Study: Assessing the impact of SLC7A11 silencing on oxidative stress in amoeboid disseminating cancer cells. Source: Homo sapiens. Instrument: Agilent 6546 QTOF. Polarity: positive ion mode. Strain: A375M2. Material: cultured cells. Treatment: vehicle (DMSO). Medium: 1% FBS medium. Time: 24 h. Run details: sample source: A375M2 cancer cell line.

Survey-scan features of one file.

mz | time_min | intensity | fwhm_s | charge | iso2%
295.124 | 10.03 | 5.6e4 | 5 | 1 | -
319.067 | 10.03 | 4.2e4 | 7 | 1 | -
569.309 | 10.06 | 6.5e4 | 5 | 1 | -
475.321 | 10.08 | 1.1e5 | 6 | 1 | -
211.142 | 10.09 | 9.8e6 | 6 | 1 | 1
257.147 | 10.09 | 1.2e6 | 6 | 1 | 2
143.080 | 10.09 | 7.7e5 | 5 | 1 | 1
126.054 | 10.09 | 4.4e5 | 7 | 1 | -
301.111 | 10.09 | 2.4e5 | 5 | 1 | -
155.080 | 10.09 | 2.3e5 | 5 | 1 | -
279.129 | 10.09 | 1.4e5 | 6 | 1 | 4
101.070 | 10.09 | 1.0e5 | 5 | - | -
229.152 | 10.09 | 7.0e4 | 6 | 1 | -
471.056 | 10.09 | 6.2e4 | 5 | 1 | -
169.095 | 10.09 | 6.1e4 | 6 | 1 | -
295.094 | 10.09 | 4.9e4 | 5 | 1 | -
183.147 | 10.09 | 3.9e4 | 6 | - | -
115.085 | 10.11 | 7.4e4 | 6 | 1 | -
112.111 | 10.11 | 4.2e4 | 7 | 1 | -
318.140 | 10.13 | 2.4e5 | 7 | 1 | 3
143.088 | 10.13 | 3.6e4 | 7 | 1 | 15
613.335 | 10.21 | 4.9e4 | 5 | 1 | -
474.229 | 10.21 | 4.0e4 | 5 | 1 | -
211.142 | 10.24 | 7.5e6 | 5 | 1 | 1
169.095 | 10.24 | 8.4e5 | 5 | 1 | 1
257.147 | 10.24 | 8.4e5 | 5 | 1 | -
126.054 | 10.24 | 5.1e5 | 6 | 1 | -
155.080 | 10.24 | 4.8e5 | 5 | 1 | -
279.129 | 10.24 | 1.1e5 | 5 | - | -
127.085 | 10.24 | 5.6e4 | 5 | - | -
229.152 | 10.24 | 5.4e4 | 5 | 1 | -
295.094 | 10.24 | 3.8e4 | 5 | - | -
301.111 | 10.26 | 1.6e5 | 6 | 1 | -
471.056 | 10.26 | 5.7e4 | 6 | 1 | -
113.070 | 10.26 | 5.3e4 | 5 | - | -
173.106 | 10.28 | 3.8e4 | 5 | 1 | -
196.906 | 10.31 | 1.0e5 | 73 | - | -
735.397 | 10.31 | 4.4e4 | 6 | 1 | 15
390.878 | 10.31 | 4.1e4 | 20 | - | -
118.919 | 10.33 | 7.5e4 | 73 | - | -
713.415 | 10.33 | 7.3e4 | 6 | 1 | 12
158.959 | 10.33 | 5.9e4 | 37 | - | -
657.361 | 10.33 | 5.4e4 | 5 | 1 | -
176.969 | 10.33 | 4.7e4 | 19 | - | -
214.916 | 10.34 | 1.4e5 | 74 | - | -
236.898 | 10.34 | 4.4e4 | 27 | - | -
475.321 | 10.36 | 2.5e5 | 6 | 1 | 6
460.250 | 10.41 | 4.5e4 | 4 | 1 | -
588.404 | 10.41 | 4.4e4 | 5 | 1 | -
414.127 | 10.43 | 5.9e4 | 6 | 1 | -
318.139 | 10.48 | 7.4e4 | 5 | 1 | -
120.054 | 10.48 | 6.9e4 | 10 | 1 | -
372.119 | 10.68 | 6.9e5 | 14 | 1 | 5
348.113 | 10.69 | 4.2e5 | 6 | 1 | 3
370.095 | 10.71 | 4.4e4 | 6 | 1 | -
211.142 | 10.73 | 7.1e6 | 6 | 1 | 1
169.095 | 10.73 | 8.6e5 | 6 | 1 | 1
279.129 | 10.73 | 8.3e5 | 6 | 1 | 2
257.147 | 10.73 | 4.9e5 | 6 | 1 | 2
126.054 | 10.73 | 4.9e5 | 6 | 1 | -
155.080 | 10.73 | 4.7e5 | 5 | 1 | -
318.139 | 10.73 | 2.6e5 | 7 | 1 | 3
301.111 | 10.73 | 2.1e5 | 5 | 1 | 2
127.085 | 10.73 | 5.3e4 | 6 | - | -
113.070 | 10.73 | 5.0e4 | 6 | - | -
835.371 | 10.73 | 4.5e4 | 4 | 1 | -
416.082 | 10.73 | 4.5e4 | 13 | 1 | -
471.056 | 10.73 | 4.0e4 | 6 | 1 | -
230.046 | 10.74 | 7.1e4 | 15 | 1 | 6
382.101 | 10.78 | 9.7e4 | 6 | 1 | -
394.101 | 10.83 | 2.5e5 | 14 | 1 | 7
326.114 | 10.83 | 1.9e5 | 15 | - | -
683.227 | 10.84 | 6.6e4 | 22 | 1 | 16
279.129 | 10.91 | 8.1e5 | 7 | 1 | 2
301.110 | 10.91 | 2.2e5 | 5 | 1 | -
101.070 | 10.91 | 5.9e4 | 6 | - | -
115.085 | 10.91 | 4.8e4 | 5 | - | -
835.371 | 10.91 | 4.5e4 | 5 | 1 | -
318.139 | 10.91 | 4.5e4 | 6 | - | -
296.157 | 10.91 | 4.1e4 | 9 | 1 | -
211.142 | 10.93 | 6.7e6 | 6 | 1 | 1
143.080 | 10.93 | 4.5e5 | 6 | 1 | -
257.147 | 10.93 | 3.5e5 | 6 | 1 | -
155.080 | 10.93 | 1.5e5 | 6 | 1 | -
348.113 | 10.98 | 2.0e5 | 6 | 1 | 3
230.046 | 10.98 | 4.6e4 | 5 | - | -
395.103 | 10.98 | 4.0e4 | 6 | - | -
195.111 | 10.99 | 5.4e4 | 6 | - | -
277.113 | 10.99 | 3.5e4 | 6 | 1 | -
430.239 | 11.01 | 1.6e5 | 5 | 1 | 5
318.139 | 11.19 | 6.2e4 | 6 | 1 | -
188.068 | 11.34 | 3.1e5 | 5 | 1 | -
330.141 | 11.34 | 1.5e5 | 5 | 1 | 3
284.136 | 11.34 | 1.5e5 | 5 | 1 | -
352.123 | 11.34 | 6.9e4 | 6 | 1 | -
132.079 | 11.34 | 6.7e4 | 5 | 1 | -
146.058 | 11.34 | 6.3e4 | 5 | - | -
118.064 | 11.34 | 4.5e4 | 5 | - | -
144.079 | 11.34 | 4.4e4 | 5 | 1 | -
158.082 | 11.34 | 3.8e4 | 5 | - | -
130.063 | 11.34 | 3.7e4 | 6 | - | -
390.878 | 11.39 | 3.6e4 | 8 | - | -
335.098 | 11.43 | 1.4e5 | 5 | 1 | -
382.101 | 11.44 | 2.3e6 | 5 | 1 | 6
741.212 | 11.44 | 1.1e5 | 5 | 1 | 16
398.074 | 11.44 | 5.9e4 | 4 | - | -
360.119 | 11.46 | 2.0e6 | 6 | 1 | 6
261.087 | 11.46 | 1.2e5 | 7 | 1 | -
332.124 | 11.46 | 8.6e4 | 7 | 1 | -
287.066 | 11.46 | 8.5e4 | 7 | 1 | -
155.080 | 11.46 | 6.5e4 | 7 | - | -
126.053 | 11.46 | 6.4e4 | 7 | - | -
235.072 | 11.46 | 5.9e4 | 6 | 1 | -
218.045 | 11.46 | 4.6e4 | 6 | - | -
245.126 | 11.54 | 9.9e5 | 6 | 1 | 2
119.071 | 11.54 | 1.8e5 | 6 | 1 | -
291.130 | 11.54 | 1.5e5 | 6 | 1 | -
188.068 | 11.54 | 8.4e4 | 6 | 1 | -
284.136 | 11.54 | 8.3e4 | 6 | 1 | -
118.064 | 11.54 | 7.4e4 | 6 | - | -
330.141 | 11.54 | 6.0e4 | 6 | 1 | -
352.123 | 11.54 | 5.7e4 | 6 | 1 | -
335.092 | 12.03 | 4.1e4 | 6 | - | -
245.125 | 12.04 | 2.4e6 | 6 | 1 | 2
313.111 | 12.04 | 6.7e5 | 5 | 1 | 2
119.071 | 12.04 | 5.0e5 | 6 | 1 | -
291.129 | 12.04 | 1.7e5 | 6 | 1 | -
118.063 | 12.04 | 1.6e5 | 6 | - | -
103.052 | 12.04 | 4.3e4 | 5 | - | -
130.063 | 12.04 | 3.7e4 | 6 | - | -
399.193 | 12.33 | 6.5e4 | 6 | 1 | -
229.137 | 12.38 | 5.3e4 | 7 | - | -
1022.428 | 12.39 | 6.9e4 | 7 | - | -
1277.657 | 12.39 | 5.3e4 | 9 | 2 | -
1277.532 | 12.39 | 4.2e4 | 8 | 2 | -
1024.627 | 12.39 | 3.6e4 | 8 | - | -
1277.908 | 12.41 | 6.8e4 | 7 | - | -
1022.529 | 12.41 | 6.5e4 | 7 | - | -
1135.809 | 12.41 | 6.4e4 | 8 | 3 | -
1277.783 | 12.41 | 6.3e4 | 8 | - | -
1022.629 | 12.41 | 5.8e4 | 8 | - | -
1022.328 | 12.41 | 5.8e4 | 7 | - | -
929.755 | 12.41 | 4.9e4 | 7 | - | -
1135.696 | 12.41 | 4.9e4 | 7 | 3 | -
929.664 | 12.41 | 4.9e4 | 6 | - | -
929.572 | 12.41 | 4.6e4 | 7 | - | -
929.481 | 12.41 | 4.5e4 | 7 | - | -
1022.228 | 12.41 | 4.0e4 | 7 | 2 | -
367.232 | 12.43 | 5.6e4 | 6 | 1 | -
1024.827 | 12.43 | 3.8e4 | 8 | - | -
443.183 | 12.48 | 4.0e4 | 6 | 1 | -
1293.540 | 12.48 | 3.7e4 | 11 | - | -
385.140 | 12.86 | 5.7e4 | 6 | 1 | -
346.253 | 13.41 | 5.5e4 | 5 | 1 | -
196.905 | 13.41 | 3.8e4 | 156 | - | -
328.158 | 13.48 | 4.0e5 | 5 | 1 | 3
507.145 | 13.59 | 5.0e5 | 6 | 1 | 8
485.163 | 13.59 | 3.5e5 | 6 | 1 | 9
991.300 | 13.59 | 8.5e4 | 5 | 1 | 22
251.099 | 13.61 | 5.5e4 | 6 | 1 | -
446.212 | 13.61 | 3.9e4 | 5 | 1 | -
398.127 | 13.68 | 1.1e5 | 6 | 1 | 4
471.213 | 13.93 | 3.8e4 | 12 | 1 | -
214.915 | 14.11 | 4.6e4 | 197 | - | -
424.106 | 14.29 | 5.9e4 | 6 | 1 | -
536.276 | 14.29 | 4.5e4 | 5 | 1 | -
453.374 | 14.31 | 3.9e4 | 5 | 1 | -
648.220 | 14.48 | 6.3e5 | 6 | 1 | 8
608.228 | 14.48 | 1.1e5 | 6 | 1 | 7
664.193 | 14.48 | 1.0e5 | 5 | 1 | 16
626.238 | 14.48 | 6.8e4 | 6 | 1 | 11
332.596 | 14.48 | 4.0e4 | 6 | 2 | -
368.323 | 14.56 | 4.0e5 | 5 | 1 | 4
523.174 | 14.59 | 1.4e5 | 6 | 1 | 5
550.426 | 14.64 | 1.5e5 | 6 | 1 | 8
406.198 | 14.68 | 9.5e4 | 6 | 1 | 6
320.255 | 14.71 | 9.8e4 | 5 | 1 | -
366.138 | 14.73 | 3.8e4 | 6 | 1 | -
336.249 | 14.74 | 4.3e4 | 5 | 1 | -
211.141 | 14.84 | 4.1e4 | 6 | 1 | -
274.271 | 14.86 | 4.3e4 | 6 | 1 | -
257.133 | 14.88 | 9.0e4 | 8 | 1 | -
213.144 | 14.88 | 7.8e4 | 7 | 1 | -
355.364 | 14.89 | 2.0e5 | 8 | 1 | 4
423.365 | 14.91 | 2.7e5 | 5 | 1 | 5
523.174 | 14.96 | 7.8e5 | 6 | 1 | 6
539.148 | 14.96 | 8.4e4 | 6 | 1 | 12
339.370 | 15.06 | 8.7e5 | 8 | 1 | 3
322.343 | 15.06 | 1.3e5 | 8 | 1 | 4
523.174 | 15.19 | 7.3e4 | 7 | 1 | 7
288.286 | 15.36 | 6.6e4 | 6 | 1 | -
773.267 | 15.36 | 3.7e4 | 6 | 1 | 14
261.222 | 15.43 | 4.7e4 | 5 | 1 | -
211.142 | 15.44 | 5.3e4 | 6 | 1 | -
435.150 | 15.51 | 3.8e4 | 10 | 1 | -
214.251 | 15.61 | 1.2e5 | 7 | 1 | -
648.222 | 15.64 | 2.0e6 | 7 | 1 | 8
664.195 | 15.64 | 2.2e5 | 8 | 1 | 17
1273.453 | 15.64 | 5.6e4 | 5 | 1 | 33
431.090 | 15.69 | 5.5e4 | 5 | 1 | 7
230.245 | 15.73 | 4.3e4 | 6 | 1 | -
273.088 | 15.85 | 5.5e4 | 6 | 1 | -
773.268 | 15.93 | 5.0e4 | 6 | 1 | 14
158.152 | 16.00 | 4.8e4 | 7 | 1 | -
342.370 | 16.01 | 3.7e4 | 6 | 1 | -
648.222 | 16.05 | 3.3e5 | 9 | 1 | 8
225.146 | 16.10 | 6.5e4 | 7 | 1 | -
247.128 | 16.10 | 4.2e4 | 7 | 1 | -
773.268 | 16.18 | 2.2e5 | 7 | 1 | 13
789.242 | 16.18 | 4.7e4 | 7 | 1 | 20
664.195 | 16.20 | 4.8e4 | 16 | 1 | 15
265.102 | 16.36 | 3.9e4 | 7 | 1 | -
368.324 | 16.38 | 1.6e5 | 5 | 1 | 4
553.364 | 16.40 | 4.8e4 | 16 | - | -
309.128 | 16.41 | 6.2e4 | 7 | 1 | -
253.261 | 16.45 | 1.0e5 | 7 | 1 | -
382.339 | 16.46 | 3.9e4 | 6 | 1 | -
453.184 | 16.46 | 3.6e4 | 8 | 1 | 7
553.379 | 16.48 | 5.9e4 | 54 | - | -
648.221 | 16.48 | 5.2e4 | 6 | 1 | 11
337.122 | 16.50 | 4.4e4 | 7 | - | -
309.128 | 16.58 | 4.7e4 | 7 | 1 | -
437.189 | 16.60 | 6.2e4 | 7 | 1 | 6
453.163 | 16.60 | 4.1e4 | 6 | 1 | 12
270.313 | 16.61 | 6.3e4 | 5 | 1 | -
311.143 | 16.63 | 9.7e4 | 12 | 1 | 4
553.384 | 16.65 | 6.3e4 | 9 | - | -
553.365 | 16.65 | 5.7e4 | 12 | - | -
287.083 | 16.70 | 5.7e4 | 10 | 1 | 10
372.117 | 16.71 | 7.5e4 | 7 | 1 | -
417.140 | 16.85 | 4.8e4 | 6 | 1 | -
333.164 | 16.86 | 2.6e5 | 7 | 1 | 4
355.146 | 16.86 | 4.3e4 | 6 | 1 | -
311.182 | 16.86 | 4.0e4 | 6 | 1 | -
367.206 | 16.88 | 8.1e4 | 10 | 1 | 5
369.185 | 16.95 | 3.9e4 | 7 | 1 | -
515.352 | 17.01 | 4.3e4 | 10 | 1 | -
451.160 | 17.03 | 4.5e4 | 6 | 1 | -
304.297 | 17.08 | 3.1e6 | 5 | 1 | 3
212.235 | 17.08 | 1.6e5 | 5 | 1 | -
242.282 | 17.08 | 7.3e4 | 7 | 1 | -
927.664 | 17.16 | 6.8e4 | 23 | 1 | 22
553.365 | 17.16 | 6.3e4 | 7 | - | -
429.236 | 17.18 | 6.5e4 | 26 | - | -
412.317 | 17.20 | 3.6e4 | 5 | - | -
437.190 | 17.26 | 1.6e6 | 8 | 1 | 5
453.164 | 17.26 | 1.0e6 | 8 | 1 | 9
867.364 | 17.26 | 2.1e5 | 6 | 1 | 24
851.391 | 17.26 | 1.4e5 | 5 | 1 | 15
474.256 | 17.26 | 1.0e5 | 10 | 1 | 6
827.464 | 17.28 | 1.4e5 | 8 | 1 | 18
415.208 | 17.28 | 8.3e4 | 7 | 1 | 7
951.591 | 17.28 | 5.3e4 | 8 | 1 | 25
323.144 | 17.46 | 8.6e5 | 7 | 1 | 3
529.353 | 17.48 | 4.0e4 | 10 | 1 | 10
553.365 | 17.56 | 7.9e4 | 9 | - | -
919.470 | 17.61 | 3.8e4 | 5 | 1 | 17
437.190 | 17.65 | 4.9e4 | 6 | 1 | -
257.112 | 17.66 | 9.0e4 | 8 | 1 | 3
399.145 | 17.66 | 6.4e4 | 7 | 1 | 4
298.344 | 17.68 | 1.6e5 | 5 | 1 | 3
411.195 | 17.68 | 4.4e4 | 18 | 1 | -
430.240 | 17.95 | 4.5e4 | 70 | - | -
429.237 | 18.03 | 1.5e5 | 70 | - | -
919.471 | 18.06 | 5.7e4 | 6 | 1 | 16
478.318 | 18.10 | 1.9e5 | 5 | 1 | 6
453.206 | 18.10 | 1.7e5 | 16 | 1 | 5
413.306 | 18.11 | 6.1e4 | 9 | - | -
435.195 | 18.13 | 1.1e5 | 5 | 1 | 6
495.216 | 18.15 | 4.0e4 | 7 | 1 | 7
332.329 | 18.18 | 5.7e6 | 5 | 1 | 3
240.266 | 18.18 | 2.8e5 | 5 | 1 | 2
402.354 | 18.20 | 8.7e4 | 7 | 1 | 5
339.109 | 18.25 | 1.2e5 | 7 | 1 | 3
524.270 | 18.25 | 5.9e4 | 7 | 1 | 8
502.289 | 18.25 | 5.1e4 | 7 | 1 | 9
451.190 | 18.28 | 7.6e4 | 9 | 1 | -
823.308 | 18.28 | 5.8e4 | 6 | 1 | 15
301.138 | 18.36 | 5.2e4 | 74 | - | -
803.537 | 18.38 | 5.8e5 | 48 | 1 | -
149.022 | 18.38 | 1.8e5 | 72 | 1 | 1
414.266 | 18.41 | 5.7e5 | 78 | 1 | -
428.370 | 18.41 | 4.0e4 | 6 | 1 | -
391.281 | 18.43 | 8.5e4 | 70 | 1 | 7
284.329 | 18.43 | 8.2e4 | 6 | 1 | -
413.306 | 18.43 | 7.1e4 | 17 | - | -
413.263 | 18.46 | 2.1e6 | 79 | - | -
805.543 | 18.46 | 9.1e4 | 51 | - | -
359.197 | 18.48 | 3.7e4 | 6 | 1 | -
326.376 | 18.53 | 1.2e7 | 5 | 1 | 3
186.220 | 18.53 | 1.6e5 | 5 | 1 | -
298.344 | 18.60 | 3.6e4 | 7 | 1 | -
413.307 | 18.63 | 6.9e4 | 11 | - | -
359.237 | 18.65 | 8.0e4 | 6 | 1 | -
929.669 | 18.68 | 4.2e4 | 109 | 1 | -
927.664 | 18.75 | 1.9e5 | 101 | 1 | -
549.233 | 18.75 | 4.2e4 | 6 | 1 | 8
773.396 | 18.81 | 4.4e4 | 6 | 1 | 17
324.360 | 18.83 | 4.4e4 | 9 | 1 | -
365.112 | 18.85 | 1.7e5 | 6 | 1 | -
371.114 | 18.93 | 1.1e5 | 6 | 1 | 4
360.360 | 18.95 | 2.5e5 | 4 | 1 | 4
509.232 | 18.98 | 8.1e4 | 7 | 1 | 7
430.386 | 19.03 | 1.0e5 | 6 | 1 | 6
431.294 | 19.05 | 4.2e4 | 8 | 1 | -
387.269 | 19.08 | 7.0e4 | 7 | 1 | -
343.242 | 19.11 | 4.0e4 | 6 | 1 | -
552.265 | 19.13 | 4.2e4 | 7 | 1 | 6
530.283 | 19.13 | 3.9e4 | 7 | 1 | -
312.360 | 19.16 | 3.6e4 | 7 | 1 | -
289.152 | 19.23 | 5.0e4 | 11 | 1 | -
345.164 | 19.30 | 5.7e4 | 6 | 1 | -
327.154 | 19.33 | 4.9e5 | 8 | 1 | 3
351.133 | 19.35 | 1.2e5 | 6 | 1 | 4
865.534 | 19.35 | 4.6e4 | 6 | 1 | 24
388.388 | 19.41 | 4.4e4 | 5 | 1 | -
359.197 | 19.46 | 1.4e5 | 6 | 1 | 7
569.289 | 19.46 | 1.1e5 | 13 | 1 | 9
235.167 | 19.48 | 6.0e4 | 6 | 1 | -
386.378 | 19.50 | 2.5e5 | 28 | 1 | -
567.273 | 19.53 | 4.2e4 | 6 | 1 | -
561.226 | 19.60 | 1.4e5 | 6 | 1 | 7
299.159 | 19.61 | 2.6e5 | 8 | 1 | 3
221.115 | 19.61 | 1.1e5 | 8 | 1 | -
521.202 | 19.73 | 1.2e5 | 6 | 1 | 7
421.217 | 19.80 | 5.5e5 | 6 | 1 | 5
505.179 | 19.81 | 3.8e4 | 6 | 1 | 13
489.206 | 19.83 | 1.4e6 | 6 | 1 | 5
484.250 | 19.83 | 5.1e4 | 6 | 1 | -
365.133 | 19.85 | 3.7e4 | 11 | 1 | -
421.228 | 19.90 | 5.2e4 | 5 | 1 | -
597.233 | 19.91 | 5.6e4 | 5 | 1 | -
